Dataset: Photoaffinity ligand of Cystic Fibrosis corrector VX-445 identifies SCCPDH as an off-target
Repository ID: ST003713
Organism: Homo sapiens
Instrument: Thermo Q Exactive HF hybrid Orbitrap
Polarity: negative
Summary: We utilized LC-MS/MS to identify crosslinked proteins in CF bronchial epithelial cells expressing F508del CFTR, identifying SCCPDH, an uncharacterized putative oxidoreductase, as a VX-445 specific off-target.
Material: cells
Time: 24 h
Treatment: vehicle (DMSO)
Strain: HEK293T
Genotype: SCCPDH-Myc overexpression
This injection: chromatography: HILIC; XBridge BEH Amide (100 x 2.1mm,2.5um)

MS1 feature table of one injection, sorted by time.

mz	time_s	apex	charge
114.989	368	2.0e5	-
1030.818	368	1.3e5	-
895.378	368	1.1e5	-
997.360	368	8.7e4	1
793.364	368	7.7e4	2
963.365	368	7.4e4	-
793.932	368	6.8e4	-
929.840	368	5.4e4	-
963.900	368	2.5e4	-
725.376	369	9.7e4	-
861.920	369	6.5e4	-
1031.354	369	6.1e4	-
793.899	369	3.7e4	2
895.880	369	3.6e4	-
1036.329	369	2.8e4	-
861.385	369	1.2e5	-
657.957	369	6.8e4	-
963.333	369	6.4e4	-
968.341	369	3.8e4	-
951.833	369	2.6e4	-
114.055	369	1.1e5	-
725.409	369	8.2e4	-
934.348	369	4.9e4	-
759.905	369	3.8e4	-
623.394	369	3.3e4	-
997.158	369	3.1e4	-
832.869	369	2.4e4	-
929.907	369	5.0e4	-
827.926	369	2.8e4	-
259.982	370	5.8e4	-
929.372	370	8.3e4	-
215.159	370	7.7e4	-
1002.335	370	2.9e4	-
832.367	370	6.2e4	-
764.379	370	5.3e4	-
997.894	370	3.7e4	-
832.902	370	3.1e4	-
866.896	370	2.8e4	-
798.908	370	2.7e4	-
895.913	370	2.7e4	-
866.361	371	5.5e4	-
900.354	371	5.3e4	-
730.385	371	4.1e4	1
735.896	371	5.1e4	-
798.373	371	4.8e4	-
968.877	371	2.5e4	-
126.002	372	6.8e4	-
871.871	372	3.6e4	1
79.957	372	3.5e4	-
667.908	372	6.7e4	-
803.884	372	5.2e4	1
696.391	372	3.0e4	-
531.932	373	7.9e4	1
599.920	373	7.3e4	1
107.025	373	5.1e4	-
215.160	373	1.7e5	-
691.074	373	2.8e4	-
623.085	373	2.6e4	-
463.944	373	7.8e4	1
152.119	373	6.1e4	-
395.957	374	8.7e4	-
555.098	374	3.4e4	-
179.056	374	1.3e5	-
419.122	375	2.9e4	-
228.080	375	2.9e4	-
487.110	375	2.7e4	-
208.072	375	2.6e4	-
182.075	375	2.1e5	-
157.011	376	3.5e4	-
271.104	377	7.8e4	1
163.061	377	4.4e4	-
295.065	377	5.5e4	-
134.865	377	3.6e4	-
116.928	377	1.5e5	-
183.075	377	3.9e4	-
219.045	378	6.6e4	-
181.075	378	2.4e4	-
132.867	378	9.5e4	-
269.088	379	3.6e4	-
217.048	379	1.9e5	1
116.928	379	1.8e5	-
134.864	379	5.6e4	-
132.867	379	1.0e5	-
244.067	379	3.5e4	-
326.903	380	2.4e4	-
136.862	381	2.7e4	-
102.957	381	3.0e4	-
469.781	382	2.8e4	-
394.891	382	2.7e4	-
116.928	382	2.0e5	-
235.926	385	1.6e5	-
192.928	387	3.2e4	-
226.065	388	2.4e4	-
161.045	389	4.7e4	-
269.088	389	4.0e4	1
215.033	389	2.4e5	-
119.034	389	4.8e4	-
190.928	390	7.0e4	-
71.014	390	4.7e4	-
293.049	390	3.9e4	-
